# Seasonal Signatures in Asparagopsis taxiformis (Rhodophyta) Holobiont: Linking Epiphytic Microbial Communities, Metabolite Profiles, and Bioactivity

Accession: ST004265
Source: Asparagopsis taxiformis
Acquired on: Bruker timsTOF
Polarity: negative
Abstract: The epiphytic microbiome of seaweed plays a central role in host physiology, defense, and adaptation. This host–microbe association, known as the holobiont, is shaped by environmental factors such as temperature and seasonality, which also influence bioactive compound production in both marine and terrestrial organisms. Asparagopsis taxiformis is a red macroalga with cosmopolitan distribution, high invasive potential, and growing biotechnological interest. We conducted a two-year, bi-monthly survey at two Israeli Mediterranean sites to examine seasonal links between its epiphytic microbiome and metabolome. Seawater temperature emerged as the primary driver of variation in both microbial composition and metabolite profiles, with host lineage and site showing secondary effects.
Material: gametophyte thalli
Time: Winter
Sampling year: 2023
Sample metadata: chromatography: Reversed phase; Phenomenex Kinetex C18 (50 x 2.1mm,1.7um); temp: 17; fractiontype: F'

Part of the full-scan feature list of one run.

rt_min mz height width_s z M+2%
5.87 666.4947 9.0e3 10 - -
5.90 514.6997 2.3e4 8 - -
5.90 512.7016 1.6e4 8 - -
5.90 516.6980 1.5e4 8 - -
5.92 500.6842 1.3e4 9 - -
5.92 502.6820 8.6e3 9 - -
5.94 276.9372 1.1e4 8 - -
5.94 516.6443 8.0e3 10 - -
5.94 514.6468 7.6e3 10 - -
6.02 294.7625 1.5e4 128 - -
6.02 770.4210 8.4e3 11 - -
6.05 259.1918 2.2e4 26 1 -
6.05 292.7645 1.6e4 128 - -
6.05 658.6571 1.1e4 8 - -
6.05 714.5290 1.0e4 12 1 87
6.07 660.6549 9.1e3 8 - -
6.10 416.7213 6.2e4 7 - -
6.10 414.7235 5.1e4 7 1 -
6.10 418.7191 3.1e4 9 - -
6.10 412.7257 1.5e4 9 - -
6.13 684.5061 1.6e4 7 - -
6.13 682.5092 1.2e4 9 - -
6.13 524.6674 1.2e4 13 - -
6.13 730.4898 8.0e3 9 - -
6.13 728.4920 7.7e3 9 - -
6.16 277.1812 2.3e5 7 1 -
6.16 686.5045 1.5e4 11 - -
6.16 282.9566 8.3e3 9 - -
6.19 252.8333 4.8e4 9 1 51
6.19 538.7034 4.2e4 9 1 -
6.19 798.5867 2.7e4 11 1 84
6.19 556.6113 2.3e4 9 - -
6.19 796.5887 2.2e4 7 1 -
6.19 380.7450 1.5e4 9 - -
6.19 524.6871 1.3e4 11 - -
6.19 414.6832 1.3e4 11 - -
6.19 516.6964 1.2e4 11 - -
6.19 414.7681 1.1e4 9 - -
6.19 794.5905 9.5e3 9 - -
6.19 602.5983 9.3e3 13 - -
6.19 802.5854 8.3e3 9 - -
6.23 460.6712 2.6e6 9 1 64
6.23 458.6733 1.7e6 9 1 -
6.23 464.6668 4.3e5 9 1 -
6.23 456.6752 4.1e5 9 1 -
6.23 316.8315 3.3e5 9 1 52
6.23 534.7081 2.1e5 9 1 69
6.23 314.8336 1.6e5 9 1 -
6.23 532.7102 1.4e5 9 1 -
6.23 298.8210 7.7e4 9 1 52
6.23 474.6868 6.7e4 9 1 71
6.23 520.6923 6.4e4 9 1 70
6.23 572.5030 5.3e4 9 1 75
6.23 472.6890 4.7e4 9 1 -
6.23 570.5049 4.2e4 9 - -
6.23 518.6945 4.1e4 9 1 -
6.23 296.8231 3.9e4 9 1 -
6.23 530.7123 3.5e4 9 1 -
6.23 438.7682 2.6e4 9 - -
6.23 250.8353 2.5e4 9 - -
6.23 440.7661 2.5e4 9 - -
6.23 412.7710 2.4e4 9 - -
6.23 410.7731 2.3e4 9 - -
6.23 554.6135 2.3e4 9 - -
6.23 728.5449 2.2e4 7 1 70
6.23 568.5071 1.7e4 9 - -
6.23 576.4987 1.6e4 11 - -
6.23 726.5473 1.5e4 11 1 -
6.23 378.7470 1.5e4 9 - -
6.23 478.6825 1.3e4 9 - -
6.23 558.6088 1.3e4 9 - -
6.23 244.8282 1.2e4 12 - -
6.23 364.7316 1.2e4 9 - -
6.23 366.7295 1.2e4 9 - -
6.23 552.6152 1.1e4 9 - -
6.23 470.6907 1.1e4 9 - -
6.23 442.7635 9.6e3 9 - -
6.23 436.7705 8.8e3 9 - -
6.23 408.7753 8.2e3 9 - -
6.23 318.7436 7.8e3 7 - -
6.23 412.6851 7.6e3 14 - -
6.26 632.5879 1.3e4 8 - -
6.26 634.5863 1.2e4 8 - -
6.26 630.5895 8.2e3 9 - -
6.26 646.6388 7.6e3 6 - -
6.26 242.8302 7.6e3 10 - -
6.29 326.9065 6.4e5 9 1 46
6.29 324.9085 3.2e5 9 1 -
6.29 235.1217 1.4e4 7 - -
6.29 221.1548 1.2e4 6 - -
6.31 508.6577 1.5e4 8 - -
6.31 506.6597 1.4e4 8 - -
6.31 542.7312 7.7e3 10 - -
6.35 223.0287 7.8e3 7 - -
6.39 776.4093 1.6e4 7 - -
6.39 778.4071 1.5e4 7 - -
6.39 232.0442 1.4e4 7 1 -
6.39 780.4048 9.2e3 6 - -
6.39 774.4105 8.5e3 7 - -
6.41 666.5082 1.5e4 8 - -
6.41 664.5106 1.2e4 7 - -
6.42 668.5068 1.1e4 8 - -
6.42 494.6735 8.2e3 41 - -
6.46 223.1343 9.4e3 7 - -
6.49 292.8144 2.4e4 10 - -
6.49 290.8164 2.3e4 10 - -
6.49 762.4309 2.3e4 8 1 97
6.49 638.5138 2.0e4 7 - -
6.49 579.6545 2.0e4 7 1 60
6.49 640.5114 1.6e4 7 - -
6.49 636.5160 1.5e4 7 - -
6.49 760.4327 1.4e4 8 - -
6.49 577.6566 1.4e4 6 1 -
6.49 766.4281 1.3e4 8 - -
6.49 704.6488 1.3e4 10 1 67
6.52 704.4247 2.4e4 7 - -
6.52 702.4254 1.5e4 7 - -
6.52 844.3533 1.2e4 7 - -
6.52 842.3552 1.0e4 7 - -
6.52 457.9469 1.0e4 16 1 64
6.52 702.6515 8.6e3 10 - -
6.52 846.3519 8.5e3 7 - -
6.54 706.4219 2.2e4 7 - -
6.54 586.5999 2.1e4 11 1 100
6.54 708.4201 1.3e4 7 - -
6.54 590.5959 1.2e4 11 - -
6.54 584.6020 1.1e4 11 1 -
6.63 328.9222 3.3e5 13 1 47
6.63 326.9241 1.7e5 13 1 -
6.63 228.8331 1.1e4 19 - -
6.65 445.1869 6.5e4 7 1 6
6.65 456.6937 2.3e4 6 - -
6.65 454.6964 1.4e4 7 - -
6.65 482.5921 1.0e4 15 - -
6.65 265.1085 7.9e3 7 - -
6.68 400.6681 2.5e4 18 - -
6.68 398.6700 1.6e4 19 - -
6.68 402.6658 1.5e4 18 - -
6.68 220.9457 1.3e4 8 - -
6.68 222.9437 1.2e4 8 - -
6.68 480.5943 1.1e4 17 - -
6.70 766.4416 8.8e3 9 - -
6.72 684.5187 1.8e4 9 1 74
6.72 682.5199 1.3e4 9 1 -
6.76 287.2231 3.3e4 30 1 -
6.76 435.2787 7.9e3 13 1 -
6.78 458.8098 7.8e3 9 - -
6.81 364.8858 2.0e4 8 - -
6.81 211.1340 1.4e4 8 - -
6.81 366.8838 1.0e4 8 - -
6.81 560.7153 7.8e3 8 - -
6.84 526.7362 2.1e5 8 1 64
6.84 524.7382 1.4e5 8 1 -
6.84 606.6626 4.7e4 9 1 104
6.84 522.7402 3.7e4 8 1 -
6.84 530.7325 3.5e4 8 1 -
6.84 610.6585 2.4e4 9 1 18
6.84 604.6644 2.4e4 9 1 -
6.84 654.6494 1.3e4 9 1 69
6.84 562.7130 1.3e4 8 - -
6.84 564.7111 1.1e4 8 - -
6.84 362.8878 1.0e4 8 - -
6.84 652.6506 8.9e3 9 - -
6.87 642.5724 1.3e4 8 - -
6.87 640.5748 1.2e4 8 - -
6.87 406.8324 9.0e3 17 - -
6.87 452.8570 8.3e3 11 - -
6.89 496.8070 4.5e4 9 1 98
6.89 494.8088 1.6e4 7 1 -
6.89 188.9395 9.9e3 147 - -
6.89 408.8306 7.7e3 17 - -
6.91 286.8387 1.6e4 7 - -
6.91 500.8031 1.4e4 9 1 -
6.91 258.8438 1.4e4 11 - -
6.91 284.8408 8.8e3 7 - -
6.91 288.8368 8.4e3 7 - -
6.96 601.7870 1.2e4 8 - -
6.96 599.7884 8.0e3 8 - -
6.99 538.5818 1.7e5 8 1 100
6.99 542.5777 8.4e4 8 1 22
6.99 536.5837 8.4e4 8 1 -
6.99 300.8365 5.1e4 8 1 54
6.99 298.8387 2.8e4 8 - -
6.99 612.6188 2.2e4 8 - -
6.99 614.6161 2.1e4 8 - -
6.99 534.5857 1.6e4 8 - -
6.99 542.7304 1.5e4 8 - -
6.99 540.7325 1.1e4 8 - -
6.99 616.6137 1.0e4 8 - -
6.99 610.6207 1.0e4 8 - -
6.99 544.7287 9.3e3 8 - -
6.99 598.6030 7.7e3 8 - -
7.04 342.9377 1.1e4 13 - -
7.04 199.1705 1.1e4 6 - -
7.16 618.4908 3.6e5 8 1 74
7.16 616.4929 2.8e5 8 1 -
7.16 614.4949 1.1e5 8 1 -
7.16 692.5267 4.5e4 8 - -
7.16 694.5242 3.6e4 8 - -
7.16 690.5291 3.5e4 8 - -
